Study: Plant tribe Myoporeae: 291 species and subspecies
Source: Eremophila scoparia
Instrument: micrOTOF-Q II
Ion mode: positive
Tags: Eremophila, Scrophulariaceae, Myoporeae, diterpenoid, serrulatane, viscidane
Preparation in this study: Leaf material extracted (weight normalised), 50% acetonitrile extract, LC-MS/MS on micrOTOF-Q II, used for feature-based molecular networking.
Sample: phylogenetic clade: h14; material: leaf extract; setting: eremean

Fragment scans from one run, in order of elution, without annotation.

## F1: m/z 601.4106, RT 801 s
Mz = [601.416, 585.415, 584.417, 583.409, 567.408, 566.408, 565.402, 527.341, 299.196, 297.222, 283.205, 281.187, 270.190, 269.202, 255.171, 245.154, 241.157, 229.158, 227.139, 225.126, 215.142, 213.126, 187.110, 185.093, 175.111, 173.097, 161.097, 147.077]
i = [236, 113, 389, 999, 42, 200, 402, 46, 115, 171, 130, 100, 40, 38, 37, 75, 67, 75, 97, 46, 108, 62, 43, 49, 97, 62, 81, 39]

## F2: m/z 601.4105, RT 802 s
Mz = [585.419, 584.413, 583.410, 566.400, 565.401, 527.344, 509.336, 459.290, 419.250, 299.199, 298.227, 297.220, 283.203, 281.186, 269.191, 267.171, 245.150, 241.158, 231.134, 229.156, 227.144, 225.125, 215.141, 213.124, 199.110, 175.111, 173.096, 161.096]
i = [91, 388, 999, 203, 470, 47, 35, 37, 38, 97, 40, 112, 89, 110, 42, 35, 104, 56, 42, 107, 95, 60, 88, 63, 38, 49, 92, 100]

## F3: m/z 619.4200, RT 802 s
Mz = [602.422, 601.426, 585.413, 584.415, 583.411, 566.404, 565.401, 301.214, 299.198, 297.219, 284.209, 283.203, 281.186, 269.189, 245.151, 241.157, 229.157, 227.142, 225.129, 215.141, 213.124, 201.127, 199.111, 175.110, 173.095, 171.081, 161.093, 159.079]
i = [91, 177, 92, 382, 999, 226, 503, 120, 67, 101, 142, 575, 134, 79, 308, 80, 125, 351, 63, 108, 122, 77, 66, 95, 111, 59, 119, 88]

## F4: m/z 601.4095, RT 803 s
Mz = [585.415, 584.417, 583.411, 567.407, 566.403, 565.400, 527.344, 315.228, 300.202, 299.203, 297.219, 295.202, 285.218, 283.204, 281.185, 269.188, 245.152, 241.155, 231.140, 229.158, 227.143, 225.126, 215.142, 213.127, 175.110, 173.095, 161.096, 159.080]
i = [64, 435, 999, 45, 186, 388, 46, 44, 39, 93, 118, 38, 37, 100, 93, 46, 111, 85, 46, 96, 97, 52, 65, 51, 87, 58, 68, 37]

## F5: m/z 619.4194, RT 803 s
Mz = [602.426, 601.425, 585.419, 584.415, 583.410, 566.408, 565.400, 301.213, 299.200, 297.218, 284.206, 283.204, 281.188, 269.190, 246.154, 245.152, 241.157, 229.157, 228.147, 227.140, 225.129, 215.142, 213.125, 201.126, 175.111, 173.097, 161.095, 159.078]
i = [87, 203, 62, 495, 999, 222, 499, 183, 72, 120, 134, 690, 132, 78, 65, 300, 98, 137, 81, 392, 54, 155, 135, 73, 124, 138, 107, 97]

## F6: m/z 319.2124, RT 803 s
Mz = [284.201, 283.202, 245.150, 241.159, 228.143, 227.142, 216.141, 215.140, 213.126, 201.127, 199.113, 191.105, 189.092, 187.110, 185.096, 177.091, 175.112, 173.093, 172.082, 171.079, 161.095, 160.082, 159.081, 157.063, 147.079, 145.064, 83.084, 69.069]
i = [201, 910, 144, 387, 374, 900, 213, 999, 609, 439, 397, 165, 389, 238, 555, 355, 269, 651, 150, 452, 275, 174, 719, 486, 408, 554, 202, 439]

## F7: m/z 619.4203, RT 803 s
Mz = [602.431, 601.423, 585.414, 584.416, 583.410, 566.405, 565.400, 301.215, 299.197, 297.221, 285.218, 284.208, 283.204, 281.188, 269.188, 245.151, 241.156, 229.159, 227.143, 225.128, 215.141, 213.126, 201.129, 199.110, 175.109, 173.095, 161.096, 159.080]
i = [93, 200, 69, 403, 999, 226, 481, 123, 77, 137, 70, 147, 681, 101, 84, 250, 92, 121, 347, 59, 130, 149, 88, 55, 116, 119, 96, 54]

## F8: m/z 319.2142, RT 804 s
Mz = [283.204, 241.157, 228.151, 227.144, 216.148, 215.141, 214.128, 213.126, 201.129, 199.110, 189.092, 187.109, 185.094, 177.091, 174.099, 173.095, 171.116, 171.079, 163.075, 162.101, 161.100, 159.080, 157.064, 147.081, 145.065, 121.066, 109.099, 69.069]
i = [883, 289, 317, 999, 157, 823, 158, 619, 365, 417, 224, 392, 362, 306, 155, 669, 197, 365, 168, 174, 297, 760, 532, 255, 562, 152, 304, 268]

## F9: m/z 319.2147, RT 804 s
Mz = [301.207, 284.213, 283.204, 271.203, 241.158, 228.146, 227.142, 215.142, 214.130, 213.125, 201.128, 199.111, 189.091, 187.110, 185.097, 177.090, 175.111, 173.095, 172.087, 171.075, 161.096, 159.079, 157.062, 147.078, 145.065, 143.080, 121.064, 69.072]
i = [110, 159, 584, 162, 359, 143, 878, 999, 132, 421, 355, 413, 191, 320, 497, 330, 276, 614, 120, 340, 256, 721, 396, 518, 493, 123, 119, 123]

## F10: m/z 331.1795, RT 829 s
Mz = [331.181, 313.181, 295.166, 285.180, 261.115, 257.115, 245.114, 243.099, 239.100, 231.104, 229.083, 217.081, 215.107, 213.087, 205.087, 203.074, 191.067, 189.063, 187.071, 185.104, 173.093, 159.081, 145.063, 117.072, 109.099, 83.086, 69.065, 67.055]
i = [161, 94, 92, 67, 62, 87, 106, 129, 69, 60, 125, 160, 61, 71, 182, 149, 132, 67, 91, 92, 90, 101, 175, 72, 999, 67, 88, 69]

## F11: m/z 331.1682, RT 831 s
Mz = [313.179, 261.104, 257.137, 247.094, 245.118, 243.096, 239.111, 231.108, 229.084, 217.082, 211.119, 205.084, 204.074, 203.064, 199.062, 187.073, 179.078, 177.053, 175.077, 159.080, 145.064, 131.084, 109.101, 95.083, 83.085, 81.070, 69.070, 67.053]
i = [202, 65, 149, 66, 156, 238, 76, 112, 268, 123, 147, 241, 98, 114, 68, 218, 74, 148, 79, 261, 174, 78, 999, 73, 124, 91, 77, 87]

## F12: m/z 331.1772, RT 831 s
Mz = [313.173, 295.157, 257.117, 243.106, 239.112, 229.083, 225.091, 223.098, 218.106, 217.074, 213.089, 211.109, 205.084, 203.068, 201.148, 199.103, 189.049, 187.073, 177.052, 171.077, 159.080, 145.062, 131.097, 109.100, 81.067, 71.096, 69.070, 67.052]
i = [144, 55, 148, 56, 69, 91, 93, 63, 57, 162, 56, 68, 238, 166, 73, 59, 88, 155, 104, 75, 243, 232, 61, 999, 73, 54, 69, 175]

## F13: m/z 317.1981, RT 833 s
Mz = [299.191, 243.140, 241.124, 229.126, 215.102, 205.082, 201.095, 197.100, 195.128, 189.085, 188.082, 187.078, 175.076, 174.086, 173.064, 169.064, 157.104, 145.099, 145.062, 144.088, 143.085, 133.125, 131.088, 129.070, 128.062, 117.069, 71.083, 69.070]
i = [33, 50, 51, 41, 30, 41, 75, 52, 30, 71, 72, 376, 154, 34, 34, 69, 200, 110, 33, 107, 999, 33, 113, 69, 96, 33, 136, 105]

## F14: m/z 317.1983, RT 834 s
Mz = [229.134, 215.104, 205.083, 201.089, 189.123, 189.090, 188.081, 187.076, 183.103, 175.074, 174.067, 173.057, 171.078, 170.065, 169.063, 157.103, 145.094, 145.063, 144.085, 143.085, 142.074, 131.084, 129.069, 128.064, 117.067, 115.053, 71.085, 69.072]
i = [33, 53, 31, 132, 38, 137, 71, 419, 54, 146, 29, 105, 34, 32, 94, 135, 62, 30, 136, 999, 63, 68, 109, 123, 36, 35, 77, 59]

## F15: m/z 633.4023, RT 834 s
Mz = [318.218, 317.215, 301.202, 300.208, 299.199, 282.188, 281.187, 257.157, 243.141, 231.131, 229.127, 215.110, 211.167, 205.087, 203.104, 201.089, 190.088, 189.089, 188.076, 187.074, 176.079, 175.074, 143.085, 125.135, 111.116, 71.085, 69.067]
i = [27, 70, 27, 141, 460, 36, 112, 29, 77, 22, 23, 34, 22, 26, 91, 114, 24, 120, 129, 999, 21, 115, 80, 33, 35, 35, 33]

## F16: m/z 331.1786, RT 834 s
Mz = [313.177, 301.176, 261.112, 257.116, 247.091, 245.116, 243.102, 239.105, 231.104, 230.092, 229.084, 217.114, 217.084, 205.084, 203.070, 197.093, 193.084, 187.080, 171.081, 159.081, 145.061, 110.104, 109.100, 95.085, 83.086, 81.070, 69.070, 67.054]
i = [132, 47, 41, 69, 42, 62, 44, 35, 41, 39, 158, 46, 71, 178, 56, 37, 35, 52, 35, 61, 43, 68, 999, 55, 39, 41, 53, 134]

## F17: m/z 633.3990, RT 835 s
Mz = [573.365, 317.209, 300.245, 300.202, 299.200, 282.196, 281.183, 257.149, 243.138, 239.143, 229.122, 215.107, 211.148, 205.083, 203.109, 201.089, 190.094, 189.088, 188.080, 187.075, 175.075, 144.083, 143.082, 71.085]
i = [31, 50, 33, 98, 478, 20, 172, 21, 103, 20, 23, 49, 27, 41, 50, 54, 24, 113, 108, 999, 113, 23, 90, 42]

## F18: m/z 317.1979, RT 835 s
Mz = [300.211, 243.135, 241.128, 232.134, 215.110, 211.145, 203.125, 201.088, 189.090, 188.075, 187.074, 183.075, 175.075, 173.060, 171.111, 171.075, 169.062, 157.101, 145.101, 144.086, 143.085, 131.087, 129.071, 128.061, 117.071, 91.052, 71.086, 69.071]
i = [27, 30, 34, 41, 59, 28, 45, 112, 93, 77, 435, 44, 111, 97, 59, 29, 111, 145, 72, 101, 999, 84, 118, 104, 38, 57, 80, 46]

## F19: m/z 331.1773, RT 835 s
Mz = [313.175, 301.183, 285.182, 261.119, 257.118, 247.090, 245.120, 243.101, 239.105, 231.104, 230.087, 229.083, 228.080, 225.087, 217.081, 215.069, 205.086, 187.076, 171.078, 159.079, 145.064, 143.085, 110.106, 109.100, 83.086, 81.070, 69.070, 67.056]
i = [130, 36, 36, 45, 71, 35, 50, 101, 38, 45, 36, 147, 56, 36, 78, 42, 163, 85, 44, 82, 35, 32, 90, 999, 55, 53, 34, 102]

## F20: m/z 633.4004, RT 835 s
Mz = [457.425, 317.208, 301.203, 300.197, 299.197, 281.187, 279.167, 257.161, 247.151, 243.137, 231.136, 229.120, 217.134, 215.108, 212.138, 205.086, 203.112, 201.087, 190.098, 189.088, 188.078, 187.075, 176.074, 175.074, 145.104, 143.090]
i = [21, 66, 22, 78, 441, 169, 23, 32, 21, 140, 23, 27, 33, 50, 22, 43, 97, 98, 21, 161, 134, 999, 29, 155, 30, 64]

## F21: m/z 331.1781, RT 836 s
Mz = [314.176, 313.179, 301.183, 261.111, 245.111, 244.101, 243.103, 231.101, 230.093, 229.083, 225.087, 217.086, 215.097, 211.109, 205.086, 203.069, 199.072, 197.096, 187.075, 185.096, 183.082, 159.080, 110.104, 109.101, 95.084, 83.083, 81.070, 67.054]
i = [33, 111, 42, 52, 39, 34, 102, 65, 38, 124, 35, 45, 36, 46, 162, 49, 37, 47, 77, 38, 36, 76, 85, 999, 50, 43, 71, 134]

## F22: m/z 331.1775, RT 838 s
Mz = [314.180, 313.176, 301.179, 261.111, 257.116, 244.106, 243.136, 243.099, 239.111, 231.102, 230.090, 229.085, 225.092, 223.099, 217.086, 211.113, 205.086, 203.070, 199.072, 197.095, 187.075, 159.079, 110.103, 109.101, 83.086, 81.068, 69.069, 67.054]
i = [33, 169, 32, 46, 59, 29, 29, 54, 33, 33, 30, 126, 27, 29, 64, 41, 166, 29, 36, 29, 78, 81, 88, 999, 27, 56, 35, 139]

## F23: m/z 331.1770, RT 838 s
Mz = [314.181, 313.178, 261.110, 257.115, 247.097, 243.099, 231.099, 229.086, 228.077, 225.090, 223.095, 217.084, 211.110, 211.078, 206.085, 205.086, 201.089, 199.074, 187.074, 171.079, 159.080, 110.104, 109.101, 95.085, 83.086, 81.068, 69.069, 67.054]
i = [48, 120, 39, 37, 28, 48, 50, 110, 41, 37, 31, 59, 34, 31, 30, 166, 46, 33, 89, 30, 69, 75, 999, 35, 36, 59, 49, 124]

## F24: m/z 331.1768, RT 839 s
Mz = [314.181, 313.180, 301.174, 261.112, 257.114, 243.101, 239.107, 231.100, 230.091, 229.086, 228.079, 225.090, 223.094, 217.087, 211.111, 206.088, 205.085, 203.068, 201.090, 197.094, 187.072, 159.080, 110.103, 109.100, 95.086, 83.084, 81.070, 67.054]
i = [26, 119, 26, 41, 32, 72, 36, 56, 37, 103, 34, 39, 28, 49, 29, 31, 153, 26, 31, 33, 94, 50, 77, 999, 39, 35, 62, 126]

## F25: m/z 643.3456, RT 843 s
Mz = [331.190, 330.185, 329.175, 315.174, 314.181, 313.177, 312.164, 311.169, 283.167, 275.120, 266.170, 223.103, 221.081, 217.108]
i = [31, 43, 143, 32, 265, 999, 31, 69, 32, 28, 28, 33, 79, 35]

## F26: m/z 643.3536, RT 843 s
Mz = [607.421, 331.191, 329.172, 314.186, 313.178, 312.168, 311.164, 299.161, 297.222, 219.103, 109.099]
i = [33, 75, 196, 204, 999, 33, 74, 33, 31, 36, 34]

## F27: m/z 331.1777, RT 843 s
Mz = [314.181, 313.177, 301.179, 261.112, 257.114, 243.101, 239.108, 231.102, 230.091, 229.084, 228.077, 225.091, 217.084, 211.111, 206.089, 205.084, 199.072, 187.074, 185.095, 171.080, 159.079, 110.105, 109.100, 95.085, 83.084, 81.069, 69.069, 67.054]
i = [32, 146, 28, 32, 41, 80, 26, 48, 31, 111, 41, 39, 49, 32, 29, 163, 26, 82, 27, 28, 66, 80, 999, 31, 44, 53, 31, 134]

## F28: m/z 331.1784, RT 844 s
Mz = [314.182, 313.178, 301.182, 261.113, 257.116, 243.101, 239.107, 231.099, 230.092, 229.085, 228.078, 225.089, 217.086, 211.109, 205.085, 201.090, 199.077, 197.096, 187.073, 183.077, 159.079, 110.105, 109.101, 95.087, 83.085, 81.070, 69.069, 67.054]
i = [24, 130, 27, 40, 40, 78, 33, 43, 24, 99, 46, 32, 53, 30, 188, 33, 29, 28, 90, 27, 68, 68, 999, 30, 56, 47, 26, 137]

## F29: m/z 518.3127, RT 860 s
Mz = [500.317, 445.487, 209.162, 185.074, 184.072, 104.106, 86.095]
i = [75, 62, 45, 136, 998, 999, 81]

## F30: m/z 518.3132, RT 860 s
Mz = [500.298, 335.260, 185.077, 184.073, 105.108, 104.107, 86.094, 69.045]
i = [42, 52, 80, 999, 40, 676, 49, 36]

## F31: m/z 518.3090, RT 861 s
Mz = [500.311, 332.253, 185.079, 184.072, 105.111, 104.106, 95.082, 86.091]
i = [40, 32, 78, 999, 70, 684, 48, 131]

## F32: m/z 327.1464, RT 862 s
Mz = [309.151, 299.164, 281.152, 271.096, 268.134, 267.139, 266.118, 259.092, 257.077, 254.092, 253.084, 245.080, 244.065, 243.133, 243.097, 243.062, 241.087, 232.067, 231.064, 229.086, 228.071, 227.069, 217.085, 173.056, 109.100, 95.084, 83.013, 69.071]
i = [252, 90, 72, 282, 61, 74, 75, 71, 303, 71, 132, 312, 74, 63, 72, 115, 108, 148, 999, 122, 67, 221, 81, 155, 83, 87, 435, 170]

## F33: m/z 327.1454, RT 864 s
Mz = [310.152, 309.149, 282.151, 281.147, 272.100, 271.096, 267.137, 259.095, 257.080, 253.084, 245.079, 244.075, 243.064, 241.084, 232.070, 231.063, 230.056, 229.087, 228.074, 227.070, 225.083, 217.082, 213.090, 199.071, 109.100, 95.088, 83.012, 69.069]
i = [57, 181, 62, 72, 66, 282, 129, 103, 233, 163, 260, 127, 128, 145, 148, 999, 53, 82, 110, 213, 126, 48, 56, 54, 68, 83, 293, 301]

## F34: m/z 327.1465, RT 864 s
Mz = [309.144, 294.129, 281.152, 272.098, 271.095, 267.136, 267.093, 259.096, 258.079, 257.079, 253.082, 245.078, 244.073, 243.093, 241.087, 233.074, 232.067, 231.064, 229.088, 227.067, 225.090, 217.082, 211.079, 203.076, 187.070, 95.085, 83.012, 69.069]
i = [167, 55, 80, 54, 240, 151, 66, 79, 77, 254, 156, 376, 93, 108, 153, 66, 251, 999, 68, 253, 80, 63, 54, 66, 71, 98, 448, 204]

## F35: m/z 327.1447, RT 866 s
Mz = [309.146, 281.156, 271.096, 267.145, 266.129, 259.099, 257.084, 253.088, 246.083, 245.078, 244.075, 243.099, 241.081, 239.095, 232.068, 231.064, 229.088, 227.072, 217.084, 211.079, 204.094, 203.068, 187.072, 173.061, 109.101, 95.086, 83.012, 69.069]
i = [274, 74, 421, 128, 68, 71, 272, 234, 80, 347, 90, 153, 244, 70, 202, 999, 70, 222, 135, 84, 83, 67, 72, 76, 99, 115, 368, 292]

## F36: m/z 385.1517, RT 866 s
Mz = [343.157, 326.147, 325.141, 315.154, 307.128, 298.139, 297.145, 279.134, 270.148, 259.075, 255.056, 251.186, 251.139, 243.063, 241.155, 241.078, 241.047, 237.111, 229.086, 227.111, 227.072, 215.066, 213.090, 213.054, 201.052, 185.093, 95.085, 83.084]
i = [185, 208, 999, 106, 59, 54, 481, 156, 62, 51, 54, 53, 124, 159, 54, 89, 145, 75, 59, 124, 106, 191, 113, 49, 67, 59, 207, 70]

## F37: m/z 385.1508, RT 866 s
Mz = [343.153, 326.150, 325.140, 298.155, 297.147, 283.168, 283.132, 280.143, 279.137, 267.095, 259.067, 254.112, 251.142, 243.065, 241.169, 241.090, 241.060, 227.106, 227.068, 215.074, 213.086, 213.056, 187.080, 185.094, 171.073, 95.084, 83.084, 69.067]
i = [166, 201, 999, 100, 407, 47, 46, 53, 141, 59, 45, 48, 143, 101, 44, 65, 52, 123, 77, 199, 91, 89, 54, 70, 46, 233, 44, 44]

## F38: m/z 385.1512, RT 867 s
Mz = [344.157, 343.148, 326.144, 325.142, 298.155, 297.150, 280.142, 279.135, 269.151, 265.116, 251.138, 243.061, 241.086, 239.105, 228.118, 227.100, 227.071, 215.069, 213.088, 213.052, 209.094, 200.096, 199.086, 173.051, 95.085, 83.086, 69.066, 69.032]
i = [70, 138, 178, 999, 122, 432, 57, 175, 94, 74, 333, 322, 149, 58, 70, 75, 65, 316, 210, 133, 71, 60, 55, 57, 229, 56, 59, 106]

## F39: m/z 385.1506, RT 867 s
Mz = [344.178, 343.149, 326.146, 325.143, 298.151, 297.149, 279.133, 270.146, 269.150, 255.099, 252.143, 251.138, 243.063, 241.086, 241.056, 227.109, 227.063, 223.107, 223.077, 215.068, 214.127, 213.093, 209.093, 199.108, 197.082, 185.096, 95.085, 83.083]
i = [54, 207, 202, 999, 134, 408, 204, 59, 92, 58, 52, 119, 187, 101, 57, 145, 110, 51, 50, 265, 71, 130, 65, 46, 61, 54, 206, 79]

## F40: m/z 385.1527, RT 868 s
Mz = [343.147, 326.212, 326.150, 325.143, 299.138, 298.151, 297.151, 279.135, 265.164, 265.128, 264.128, 259.056, 251.145, 243.059, 241.086, 241.050, 238.132, 231.069, 229.086, 227.100, 227.069, 223.111, 215.067, 213.081, 209.095, 199.113, 173.056, 95.084]
i = [159, 73, 272, 999, 56, 116, 398, 184, 55, 63, 67, 60, 155, 117, 137, 143, 73, 58, 95, 126, 79, 90, 212, 150, 77, 84, 63, 247]

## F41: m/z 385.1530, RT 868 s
Mz = [343.153, 326.152, 325.141, 315.167, 298.161, 297.146, 280.138, 279.141, 269.152, 265.123, 252.138, 251.145, 243.058, 241.089, 228.113, 227.082, 225.121, 215.065, 213.087, 213.055, 203.084, 201.059, 199.112, 199.071, 196.096, 189.043, 185.090, 95.085]
i = [181, 253, 999, 52, 134, 433, 76, 104, 82, 45, 55, 61, 107, 62, 65, 69, 59, 258, 139, 65, 56, 65, 58, 74, 50, 72, 45, 162]

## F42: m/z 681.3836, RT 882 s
Mz = [665.399, 664.403, 663.381, 645.384, 627.389, 350.192, 349.203, 333.201, 332.198, 331.187, 317.218, 316.211, 315.194, 314.182, 313.178, 299.189, 297.181, 276.127, 275.132, 270.178, 256.166, 247.166, 240.151, 217.136, 215.119, 205.083, 203.072, 191.067]
i = [95, 477, 999, 172, 127, 124, 389, 129, 304, 898, 158, 120, 276, 107, 411, 76, 308, 73, 154, 70, 74, 69, 67, 67, 74, 118, 78, 255]

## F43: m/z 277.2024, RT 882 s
Mz = [277.200, 163.037, 161.129, 149.132, 136.117, 135.115, 133.103, 129.067, 122.104, 121.098, 119.085, 110.107, 109.099, 107.085, 105.070, 95.085, 94.072, 93.069, 91.053, 85.061, 83.084, 81.070, 79.053, 77.038, 69.068, 67.054, 54.043]
i = [52, 56, 55, 74, 98, 326, 46, 66, 79, 543, 172, 65, 142, 586, 280, 250, 125, 999, 541, 77, 99, 268, 851, 113, 68, 162, 66]

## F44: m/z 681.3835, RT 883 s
Mz = [665.373, 664.386, 663.386, 646.372, 645.478, 645.363, 350.206, 349.197, 333.214, 332.197, 331.189, 316.200, 315.196, 314.184, 313.179, 298.188, 297.184, 295.170, 275.145, 275.121, 259.134, 257.114, 255.156, 205.081, 203.069, 192.071, 191.066, 189.050]
i = [98, 478, 999, 68, 70, 92, 104, 354, 50, 215, 745, 106, 272, 83, 420, 79, 263, 48, 64, 84, 47, 69, 52, 62, 104, 70, 248, 64]

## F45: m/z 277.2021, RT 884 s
Mz = [185.132, 159.111, 149.129, 147.116, 135.116, 133.097, 131.081, 122.100, 121.100, 119.083, 109.099, 107.084, 106.072, 105.071, 105.048, 97.099, 95.085, 94.072, 93.069, 92.056, 91.053, 81.069, 80.057, 79.054, 77.038, 71.047, 69.069, 67.054]
i = [30, 52, 45, 46, 271, 61, 30, 46, 313, 120, 56, 272, 39, 90, 40, 29, 213, 59, 999, 44, 230, 252, 46, 578, 99, 27, 96, 120]

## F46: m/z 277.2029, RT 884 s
Mz = [149.128, 147.113, 135.115, 133.103, 123.112, 122.103, 121.101, 119.082, 117.065, 109.101, 108.087, 107.085, 105.071, 97.099, 96.088, 95.084, 95.047, 94.076, 93.070, 91.054, 85.084, 83.085, 81.068, 79.053, 77.040, 71.047, 69.069, 67.053]
i = [78, 53, 251, 75, 48, 54, 230, 103, 39, 139, 69, 321, 137, 33, 43, 177, 36, 40, 999, 263, 35, 117, 283, 683, 93, 41, 150, 234]

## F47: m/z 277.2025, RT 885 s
Mz = [184.088, 175.140, 163.146, 149.132, 147.118, 145.102, 136.117, 135.118, 133.099, 121.100, 119.084, 109.098, 108.088, 107.085, 105.069, 97.101, 95.085, 94.072, 93.069, 92.057, 91.053, 83.086, 81.068, 80.057, 79.054, 77.037, 69.069, 67.054]
i = [26, 26, 26, 75, 37, 33, 30, 181, 107, 247, 92, 99, 65, 416, 147, 51, 144, 80, 999, 41, 235, 53, 257, 35, 580, 106, 171, 218]

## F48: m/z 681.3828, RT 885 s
Mz = [665.383, 664.384, 663.385, 646.399, 645.379, 350.201, 349.197, 332.188, 331.187, 316.194, 315.192, 314.192, 313.181, 298.217, 298.183, 297.184, 295.168, 275.126, 269.179, 259.129, 257.115, 255.176, 245.182, 231.094, 229.129, 205.083, 203.068, 191.069]
i = [125, 532, 999, 71, 192, 74, 246, 185, 753, 75, 193, 63, 262, 50, 37, 309, 41, 72, 33, 34, 40, 54, 34, 41, 51, 67, 64, 233]

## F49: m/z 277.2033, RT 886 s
Mz = [149.132, 147.115, 135.116, 133.100, 131.083, 125.099, 122.111, 121.100, 119.084, 109.101, 107.084, 106.072, 105.071, 101.057, 97.101, 95.083, 94.071, 93.069, 91.055, 85.063, 83.084, 82.072, 81.069, 80.055, 79.054, 77.038, 69.070, 67.055]
i = [65, 48, 372, 70, 40, 43, 50, 379, 137, 144, 506, 38, 109, 31, 34, 255, 82, 999, 277, 38, 99, 46, 155, 47, 806, 199, 151, 235]

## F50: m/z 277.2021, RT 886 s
Mz = [163.148, 161.131, 150.135, 149.131, 135.117, 133.101, 131.086, 129.066, 121.101, 119.084, 109.101, 107.087, 105.072, 96.096, 95.084, 94.072, 93.069, 91.054, 85.063, 83.085, 81.069, 80.057, 79.054, 77.037, 71.047, 69.068, 68.057, 67.054]
i = [31, 25, 30, 96, 297, 56, 32, 39, 360, 71, 72, 345, 71, 28, 222, 59, 999, 215, 38, 66, 220, 48, 724, 75, 35, 130, 30, 161]

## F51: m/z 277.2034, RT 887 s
Mz = [159.115, 149.133, 147.117, 143.092, 136.118, 135.116, 133.098, 122.104, 121.099, 119.083, 110.101, 109.100, 107.083, 105.069, 95.084, 95.048, 94.071, 93.069, 91.054, 83.083, 81.069, 81.027, 80.057, 79.054, 77.038, 71.047, 69.069, 67.053]
i = [23, 35, 47, 22, 28, 236, 88, 41, 251, 68, 22, 96, 410, 80, 176, 26, 86, 999, 229, 76, 255, 20, 50, 669, 71, 24, 76, 195]
